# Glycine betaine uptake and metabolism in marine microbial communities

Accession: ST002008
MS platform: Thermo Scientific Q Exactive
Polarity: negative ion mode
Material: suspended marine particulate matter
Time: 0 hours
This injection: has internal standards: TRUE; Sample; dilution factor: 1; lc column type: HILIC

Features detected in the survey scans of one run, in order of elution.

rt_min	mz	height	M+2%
16.01	201.0777	1.9e5	-
16.01	188.0573	1.8e5	-
16.01	89.0133	1.8e5	-
16.01	138.0299	1.8e5	-
16.01	120.0193	1.5e5	-
16.01	200.0936	1.5e5	-
16.01	248.9223	1.4e5	-
16.01	225.0893	1.4e5	-
16.01	191.0569	1.3e5	-
16.01	213.0891	1.3e5	-
16.04	108.0386	1.5e5	-
16.04	123.0189	1.3e5	-
16.04	185.0825	1.3e5	-
16.06	103.9978	1.1e5	-
16.07	161.0461	2.3e5	-
16.07	164.0458	2.2e5	-
16.07	108.0556	1.3e5	-
16.09	312.9013	8.4e4	-
16.11	116.9333	7.7e4	-
16.15	133.9841	1.5e5	-
16.15	141.0005	1.2e5	-
16.15	60.9729	1.1e5	-
16.17	112.9981	9.8e4	-
16.18	117.0184	1.5e5	-
16.23	66.0085	7.1e5	-
16.23	122.0349	6.2e5	-
16.23	60.9568	3.4e5	-
16.23	125.0346	3.1e5	-
16.23	69.0082	2.6e5	-
16.23	113.0345	2.0e5	-
16.23	100.0393	1.8e5	-
16.23	110.0430	1.7e5	-
16.23	135.0303	1.7e5	-
16.23	166.0615	1.5e5	-
16.23	139.0503	1.1e5	-
16.23	138.0186	9.8e4	-
16.23	230.9673	8.8e4	-
16.25	159.0668	4.7e5	-
16.25	93.0082	4.0e5	-
16.25	187.0619	2.7e5	-
16.25	133.0398	2.6e5	-
16.25	116.0244	2.5e5	-
16.25	146.0351	2.4e5	-
16.25	60.9784	2.0e5	-
16.25	216.0888	1.8e5	-
16.25	135.0555	1.3e5	-
16.25	285.9067	1.3e5	-
16.25	72.0079	1.3e5	-
16.25	94.0286	1.2e5	-
16.25	214.9334	1.1e5	-
16.28	84.0191	1.6e5	-
16.29	129.0911	1.1e5	-
16.29	174.9736	7.9e4	-
16.31	265.9104	2.0e5	-
16.31	304.9206	1.6e5	-
16.33	228.9320	8.0e4	-
16.34	248.9225	1.4e5	-
16.34	134.9809	1.4e5	-
16.36	213.0887	1.1e5	-
16.37	61.0166	7.3e5	-
16.37	61.0269	2.5e5	-
16.37	236.9146	1.2e5	-
16.37	322.9187	1.0e5	-
16.41	61.0174	3.7e5	-
16.42	108.0192	4.0e5	-
16.42	152.0457	3.1e5	-
16.42	177.0776	3.0e5	-
16.42	67.0290	2.4e5	-
16.42	165.0773	2.2e5	-
16.42	96.0556	1.9e5	-
16.42	222.9146	1.7e5	-
16.42	134.0714	1.6e5	-
16.42	96.0079	1.5e5	-
16.42	88.0028	1.1e5	-
16.42	171.1384	1.0e5	-
16.44	94.9919	1.9e5	-
16.44	166.0536	1.3e5	-
16.44	199.1697	1.0e5	-
16.45	175.0619	4.1e5	-
16.45	158.0465	1.3e5	-
16.47	60.8695	6.8e5	-
16.47	146.0350	2.3e5	-
16.47	228.0890	1.5e5	-
16.47	108.0385	1.4e5	-
16.47	199.0624	9.0e4	-
16.47	141.0006	7.3e4	-
16.48	114.9351	2.0e5	-
16.50	90.0086	5.2e5	-
16.50	146.0715	2.6e5	-
16.50	202.0730	2.3e5	-
16.50	227.9289	2.1e5	-
16.50	161.0460	2.1e5	-
16.50	150.0301	1.6e5	-
16.50	210.0782	1.6e5	-
16.50	128.0342	1.4e5	-
16.50	185.0826	1.4e5	-
16.50	108.0556	1.2e5	-
16.50	127.0502	1.2e5	-
16.52	172.9761	3.3e5	-
16.52	191.0934	1.4e5	-
16.52	101.0345	9.0e4	-
16.53	257.9216	1.5e5	-
16.53	304.9210	1.3e5	-
16.53	225.0891	1.1e5	-
16.55	112.9981	1.3e5	-
16.55	213.0886	1.1e5	-
16.55	89.0232	8.2e4	-
16.56	87.0188	1.6e5	-
16.56	134.9809	1.5e5	-
16.61	118.0400	5.7e5	-
16.61	119.0240	2.7e5	-
16.61	98.9657	1.3e5	-
16.64	61.0269	3.0e5	-
16.64	60.9577	2.0e5	-
16.64	171.1384	1.2e5	-
16.66	198.9555	1.1e5	-
16.69	61.0041	3.5e5	-
16.69	60.9785	3.4e5	-
16.69	205.1593	2.1e5	-
16.69	61.9983	2.0e5	-
16.69	214.0803	1.6e5	-
16.70	214.9335	1.1e5	-
16.74	105.0447	6.2e5	-
16.74	118.0400	5.3e5	-
16.74	85.0283	9.9e4	-
16.74	100.0028	8.2e4	-
16.75	90.0086	4.8e5	-
16.75	119.0240	2.6e5	-
16.78	203.9286	1.6e5	-
16.81	61.0042	3.0e5	-
16.81	102.0549	1.2e5	-
16.81	133.9840	9.9e4	-
16.83	188.9539	1.9e5	-
16.83	138.0187	1.7e5	-
16.83	240.9464	9.8e4	-
16.85	61.0057	2.3e5	-
16.86	138.0663	4.2e5	-
16.86	61.0268	3.1e5	-
16.86	100.0029	1.4e5	-
16.86	162.9592	1.2e5	-
16.88	96.0079	2.0e5	-
16.89	166.0535	1.6e5	-
16.91	86.0236	7.2e5	-
16.91	175.0619	7.1e5	-
16.91	110.0348	7.0e5	-
16.91	124.0506	6.4e5	-
16.91	123.0553	6.4e5	-
16.91	111.0552	6.1e5	-
16.91	186.0779	5.9e5	-
16.91	125.0346	5.9e5	-
16.91	149.0459	5.8e5	-
16.91	189.0777	5.4e5	-
16.91	65.9972	5.3e5	-
16.91	97.0396	5.2e5	-
16.91	93.0082	4.9e5	-
16.91	147.0667	4.8e5	-
16.91	121.0397	4.5e5	-
16.91	177.0775	3.9e5	-
16.91	173.0825	3.7e5	-
16.91	137.0347	3.4e5	-
16.91	187.0619	3.4e5	-
16.91	114.0185	3.4e5	-
16.91	216.0888	3.2e5	-
16.91	96.0556	3.0e5	-
16.91	139.0503	3.0e5	-
16.91	134.0714	2.8e5	-
16.91	150.0301	2.8e5	-
16.91	111.0189	2.8e5	-
16.91	84.0191	2.5e5	-
16.91	225.0892	2.0e5	-
16.91	184.0622	1.9e5	-
16.91	201.0777	1.9e5	-
16.91	72.0079	1.7e5	-
16.91	100.0393	1.6e5	-
16.91	191.0570	1.3e5	-
16.91	183.0669	1.3e5	-
16.93	101.0345	1.5e5	-
16.93	129.0911	9.9e4	-
16.94	80.0105	1.8e5	-
16.96	256.9467	1.4e5	-
16.97	87.0188	2.1e5	-
16.97	88.0028	2.0e5	-
17.00	213.0736	1.5e5	-
17.02	61.0166	6.5e5	-
17.02	89.0232	1.1e5	-
17.04	60.9667	7.2e5	-
17.04	110.0430	1.5e5	-
17.05	117.0186	1.7e5	-
17.07	245.9138	1.3e5	-
17.08	222.9148	1.3e5	-
17.11	141.0003	8.1e4	-
17.13	171.1384	1.4e5	-
17.13	339.9046	1.3e5	-
17.14	60.8695	7.1e5	-
17.14	65.9972	3.4e5	-
17.14	140.0455	1.2e5	-
17.16	130.0401	6.9e5	-
17.16	159.0668	6.9e5	-
17.16	105.0447	6.6e5	-
17.16	157.0511	6.3e5	-
17.16	171.0668	6.1e5	-
17.16	93.0082	5.9e5	-
17.16	175.0619	5.8e5	-
17.16	133.0510	5.3e5	-
17.16	186.0780	4.9e5	-
17.16	149.0459	4.2e5	-
17.16	172.0622	4.0e5	-
17.16	189.0777	3.7e5	-
17.16	187.0619	3.4e5	-
17.16	144.0558	3.3e5	-
17.16	89.0134	3.0e5	-
17.16	173.0461	2.9e5	-
17.16	146.0350	2.5e5	-
17.16	146.0715	2.4e5	-
17.16	210.0782	2.4e5	-
17.16	137.0346	2.3e5	-
17.16	116.0243	2.3e5	-
17.16	184.0622	1.8e5	-
17.16	165.0186	1.8e5	-
17.16	120.0193	1.6e5	-
17.18	98.9657	1.1e5	-
17.21	61.0167	4.7e5	-
17.21	248.9224	1.4e5	-
17.21	256.9464	1.1e5	-
17.22	227.9275	2.0e5	-
17.22	80.0105	1.2e5	-
17.24	190.9744	1.8e5	-
17.24	134.9810	1.4e5	-
17.24	304.9206	1.2e5	-
17.27	108.0385	1.2e5	-
17.30	94.9794	6.6e5	-
17.30	132.9833	4.5e5	-
17.30	223.9247	1.3e5	-
17.30	102.0549	1.1e5	-
17.32	161.0826	1.5e5	-
17.33	60.8695	5.6e5	-
17.33	166.0615	1.9e5	-
17.33	133.9841	1.2e5	-
17.37	61.0266	2.9e5	-
17.38	198.9556	1.3e5	-
17.38	100.0029	1.3e5	-
17.40	90.0086	6.7e5	-
17.40	189.0777	4.6e5	-
17.40	148.9610	3.3e5	-
17.40	173.0826	2.8e5	-
17.40	135.0554	2.2e5	-
17.40	190.0730	2.1e5	-
17.40	134.0714	2.0e5	-
17.40	191.0570	1.9e5	-
17.43	88.0028	1.6e5	-
17.43	166.0536	1.2e5	-
17.44	133.0397	2.4e5	-
17.44	123.9010	1.7e5	-
17.44	96.0080	1.4e5	-
17.46	112.9981	1.8e5	-
17.46	256.9470	1.6e5	-
17.48	135.9442	2.2e5	-
17.48	133.0591	1.8e5	-
17.48	147.0303	1.6e5	-
17.48	110.0430	1.4e5	-
17.49	60.8695	5.2e5	-
17.49	339.9045	1.1e5	-
17.52	216.0889	3.1e5	-
17.52	119.0240	2.9e5	-
17.52	116.0243	2.6e5	-
17.52	201.0778	2.3e5	-
17.52	225.0893	1.9e5	-
17.52	174.0667	1.9e5	-
17.52	158.0464	1.6e5	-
17.52	161.0826	1.6e5	-
17.52	213.0888	1.3e5	-
17.52	205.0726	1.1e5	-
17.52	203.0935	1.1e5	-
17.54	61.0269	2.5e5	-
17.54	214.0799	1.9e5	-
17.54	60.9738	1.3e5	-
17.57	171.1384	1.5e5	-
17.59	61.9985	2.2e5	-
17.60	256.9110	2.5e5	-
17.60	245.9136	1.2e5	-
17.62	280.9058	2.3e5	-
17.63	60.8695	7.4e5	-
17.63	66.0086	5.0e5	-
17.63	61.0174	4.0e5	-
17.68	179.0567	1.8e5	-
17.68	210.0783	1.6e5	-
17.68	135.0303	1.4e5	-
17.70	96.0556	1.5e5	-
17.71	265.9103	2.0e5	-
17.71	119.0240	1.9e5	-
17.73	227.9256	2.3e5	-
17.74	60.8695	6.4e5	-
17.74	127.0503	1.3e5	-
17.74	338.8966	1.2e5	-
17.74	225.0894	1.1e5	-
17.76	61.0173	5.6e5	-
17.76	61.0269	2.9e5	-
17.76	222.9147	1.2e5	-
17.76	249.9702	1.1e5	-
17.77	304.9206	1.7e5	-
17.79	96.0080	1.3e5	-
17.79	128.0343	1.3e5	-
17.82	256.9468	1.5e5	-
17.82	232.9241	1.3e5	-
17.84	80.0106	1.9e5	-
17.85	118.0400	6.6e5	-
17.85	130.0401	5.7e5	-
17.85	116.0244	3.4e5	-
17.85	135.0554	2.3e5	-
17.85	188.9539	1.5e5	-
17.85	105.9348	1.2e5	-
17.85	346.8773	1.0e5	-
17.87	72.0079	2.1e5	-
17.87	111.0189	2.1e5	-
17.87	165.0774	1.5e5	-
17.89	61.9983	2.2e5	-
17.89	88.0028	1.7e5	-
17.89	249.9702	1.2e5	-
17.90	165.0185	1.5e5	-
17.92	61.0359	4.0e5	-
17.92	198.9557	1.5e5	-
17.93	280.9057	1.8e5	-
17.95	129.0911	1.6e5	-
17.96	60.9567	3.3e5	-
17.98	60.9785	2.5e5	-
17.98	112.9981	1.5e5	-
18.00	60.8695	6.2e5	-
18.00	119.0241	2.5e5	-
18.00	228.0889	1.8e5	-
18.00	201.0779	1.7e5	-
18.00	123.9010	1.6e5	-
18.00	107.0372	1.5e5	-
18.00	191.0934	1.4e5	-
18.01	256.9112	2.0e5	-
18.01	101.0345	1.2e5	-
18.04	174.9737	1.1e5	-
18.06	61.0267	3.2e5	-
18.06	215.0739	1.7e5	-
18.06	171.1384	1.3e5	-
18.06	100.0029	1.3e5	-
18.07	93.0334	3.8e5	-
18.07	272.9245	1.3e5	-
18.09	161.0460	3.5e5	-
18.09	227.9245	2.5e5	-
18.09	150.0301	2.1e5	-
18.09	61.0368	2.0e5	-
18.09	63.9995	1.8e5	-
18.09	210.0783	1.7e5	-
18.09	184.0623	1.7e5	-
18.09	165.0775	1.5e5	-
18.09	133.9841	1.4e5	-
18.12	108.0192	6.4e5	-
18.12	65.9973	3.7e5	-
18.12	69.0082	2.7e5	-
18.12	179.0568	1.9e5	-
18.12	138.0188	1.8e5	-
18.12	94.0035	1.8e5	-
18.12	84.0192	1.6e5	-
18.12	135.0303	1.4e5	-
18.12	158.0464	1.2e5	-
18.12	127.0503	9.0e4	-
18.17	60.9787	2.5e5	-
18.17	114.9352	1.8e5	-
18.17	123.9010	1.5e5	-
18.17	89.0233	1.5e5	-
18.18	60.9666	5.8e5	-
18.20	61.0035	4.1e5	-
18.20	165.0187	1.5e5	-
18.22	60.8696	5.0e5	-
18.23	159.0668	7.1e5	-
18.23	81.0446	6.6e5	-
18.23	157.0512	6.1e5	-
18.23	95.0239	6.1e5	-
18.23	123.0554	5.9e5	-
18.23	110.0349	5.4e5	-
18.23	162.0666	5.3e5	-
18.23	186.0781	5.2e5	-
18.23	124.0506	5.0e5	-
18.23	111.0553	4.9e5	-
18.23	125.0346	4.8e5	-
18.23	121.0397	4.2e5	-
18.23	138.0664	4.0e5	-
18.23	189.0776	4.0e5	-
18.23	99.0188	3.8e5	-
18.23	152.0457	3.6e5	-
18.23	149.0461	3.5e5	-
18.23	166.0615	3.4e5	-
18.23	173.0826	2.8e5	-
18.23	140.0457	2.6e5	-
18.23	185.0826	2.6e5	-
18.23	113.0345	2.5e5	-
18.23	134.0714	2.5e5	-
18.23	111.0189	2.5e5	-
18.23	164.0458	2.0e5	-
18.23	139.0503	2.0e5	-
18.23	123.0190	1.9e5	-
18.23	204.0888	1.8e5	-
18.23	203.0934	1.6e5	-
18.23	120.0193	1.5e5	-
18.25	187.0619	3.4e5	-
